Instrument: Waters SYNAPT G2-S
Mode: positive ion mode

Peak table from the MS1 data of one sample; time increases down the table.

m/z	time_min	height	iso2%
463.247	6.78	1.8e2	-
139.123	6.79	2.2e2	-
448.256	6.79	1.8e2	-
167.154	6.79	2.6e2	-
342.720	6.79	1.5e2	-
205.163	6.79	1.4e2	-
301.285	6.81	2.1e2	-
447.258	6.81	2.7e2	-
240.231	6.81	1.9e2	-
194.118	6.81	1.8e2	-
313.236	6.82	1.5e2	-
256.967	6.82	1.5e2	-
331.213	6.84	2.2e2	-
149.024	6.84	2.2e2	-
274.180	6.84	1.6e2	-
447.270	6.88	1.8e2	-
59.061	6.88	1.4e2	-
156.076	6.89	1.4e2	-
448.250	6.89	2.3e2	-
448.257	6.90	2.0e2	-
279.093	6.91	1.9e2	-
301.283	6.91	2.2e2	-
256.965	6.91	1.6e2	-
150.112	6.91	1.7e2	-
59.061	6.92	1.5e2	-
514.293	6.92	1.8e2	-
205.162	6.93	2.0e2	-
187.125	6.93	1.8e2	-
157.974	6.93	1.6e2	-
171.113	6.93	2.2e2	-
313.235	6.93	1.4e2	-
446.266	6.94	3.0e2	-
171.150	6.94	1.6e2	-
149.023	6.94	1.7e2	-
492.283	6.94	1.4e2	-
175.625	6.95	1.5e2	-
129.102	6.95	2.1e2	-
170.128	6.95	3.0e2	-
167.157	6.96	1.7e2	-
194.116	6.96	1.7e2	-
256.964	6.96	1.7e2	-
147.011	6.97	1.5e2	-
240.233	6.97	1.8e2	-
325.215	6.97	1.5e2	-
139.123	6.98	2.2e2	-
194.117	6.98	1.5e2	-
124.026	6.99	1.5e2	-
446.264	6.99	2.4e2	-
448.258	7.00	1.8e2	-
477.260	7.00	1.8e2	-
279.093	7.00	2.9e2	-
171.115	7.00	2.2e2	-
171.152	7.00	1.8e2	-
205.163	7.00	1.5e2	-
374.310	7.00	1.4e2	-
331.215	7.02	2.2e2	-
256.965	7.03	1.3e2	-
129.102	7.04	2.1e2	-
171.112	7.05	1.8e2	-
240.230	7.06	1.5e2	-
205.164	7.06	1.4e2	-
491.284	7.09	2.5e2	-
279.091	7.09	1.5e2	-
463.246	7.09	1.4e2	-
175.626	7.10	1.4e2	-
331.715	7.12	1.7e2	-
262.980	7.12	1.3e2	-
147.011	7.12	1.7e2	-
256.964	7.12	1.5e2	-
279.091	7.13	1.8e2	-
325.213	7.13	2.8e2	-
448.253	7.13	2.1e2	-
513.308	7.13	1.5e2	-
240.230	7.14	1.7e2	-
170.129	7.14	3.0e2	-
279.096	7.15	2.4e2	-
129.103	7.15	2.0e2	-
786.229	7.16	1.8e2	-
492.285	7.16	1.6e2	-
194.118	7.16	1.6e2	-
313.236	7.17	1.7e2	-
256.963	7.19	2.3e2	-
187.127	7.19	2.0e2	-
342.723	7.20	1.4e2	-
124.024	7.20	1.3e2	-
171.112	7.20	1.8e2	-
150.113	7.20	1.7e2	-
331.211	7.20	1.6e2	-
157.975	7.20	1.4e2	-
256.966	7.20	2.4e2	-
492.279	7.20	2.0e2	-
301.286	7.21	2.9e2	-
229.049	7.21	1.5e2	-
59.061	7.22	1.9e2	-
149.023	7.22	1.5e2	-
256.965	7.24	2.3e2	-
240.232	7.24	2.0e2	-
331.214	7.25	2.7e2	-
194.119	7.25	1.4e2	-
124.025	7.27	1.5e2	-
279.092	7.27	2.3e2	-
477.264	7.27	1.3e2	-
513.310	7.28	1.3e2	-
157.974	7.28	1.9e2	-
150.113	7.28	1.9e2	-
171.151	7.31	2.5e2	-
125.107	7.31	1.4e2	-
194.116	7.32	2.2e2	-
199.180	7.32	1.8e2	-
205.163	7.32	1.5e2	-
301.282	7.34	1.7e2	-
325.212	7.35	1.6e2	-
129.102	7.36	2.3e2	-
240.232	7.38	2.4e2	-
448.254	7.38	2.1e2	-
491.269	7.38	1.9e2	-
157.975	7.38	1.5e2	-
59.061	7.38	1.5e2	-
301.282	7.40	2.5e2	-
279.092	7.40	1.9e2	-
171.149	7.40	2.7e2	-
291.139	7.40	2.0e2	-
279.096	7.41	1.7e2	-
492.281	7.41	1.5e2	-
342.720	7.41	1.7e2	-
256.964	7.42	1.8e2	-
446.270	7.43	2.7e2	-
513.310	7.43	1.4e2	-
447.260	7.43	2.5e2	-
388.176	7.43	1.6e2	-
313.240	7.43	1.4e2	-
331.216	7.44	1.9e2	-
291.136	7.45	2.7e2	-
150.112	7.45	2.1e2	-
331.211	7.45	1.7e2	-
279.094	7.46	1.7e2	-
240.231	7.46	1.7e2	-
394.295	7.46	1.4e2	-
70.065	7.47	1.4e2	-
139.123	7.47	2.6e2	-
194.116	7.47	2.3e2	-
301.283	7.48	2.6e2	-
175.626	7.50	1.7e2	-
256.962	7.50	1.6e2	-
489.261	7.50	1.6e2	-
279.090	7.53	1.8e2	-
240.234	7.54	2.5e2	-
313.235	7.54	1.5e2	-
492.279	7.54	1.9e2	-
503.282	7.55	1.9e2	-
447.271	7.55	1.4e2	-
229.049	7.56	1.8e2	-
171.111	7.56	1.4e2	-
446.265	7.56	2.6e2	-
262.981	7.56	1.8e2	-
205.162	7.56	1.4e2	-
129.102	7.57	1.5e2	-
171.114	7.57	1.4e2	-
167.154	7.58	3.1e2	-
171.149	7.58	2.4e2	-
514.291	7.58	1.4e2	-
170.129	7.58	3.1e2	-
150.111	7.59	1.6e2	-
240.233	7.59	1.8e2	-
139.123	7.60	2.2e2	-
256.962	7.60	2.2e2	-
313.237	7.60	2.7e2	-
331.213	7.60	2.2e2	-
448.254	7.60	2.0e2	-
361.178	7.60	1.4e2	-
513.311	7.61	1.6e2	-
344.278	7.61	1.5e2	-
229.050	7.62	1.4e2	-
301.284	7.63	2.0e2	-
59.061	7.63	1.3e2	-
274.180	7.63	1.4e2	-
199.180	7.64	1.9e2	-
180.979	7.64	1.4e2	-
240.232	7.64	2.2e2	-
503.277	7.64	1.6e2	-
147.011	7.64	1.6e2	-
448.253	7.65	2.0e2	-
171.149	7.65	2.5e2	-
446.261	7.66	1.5e2	-
513.306	7.66	1.4e2	-
256.962	7.66	1.4e2	-
447.273	7.67	1.5e2	-
331.716	7.67	1.4e2	-
492.282	7.67	1.9e2	-
194.118	7.67	1.9e2	-
342.721	7.67	1.4e2	-
230.248	7.68	1.7e2	-
125.107	7.69	1.5e2	-
150.113	7.69	1.4e2	-
446.267	7.69	3.1e2	-
129.102	7.70	2.8e2	-
301.283	7.70	1.4e2	-
394.290	7.72	2.1e2	-
171.149	7.72	2.5e2	-
167.154	7.72	2.4e2	-
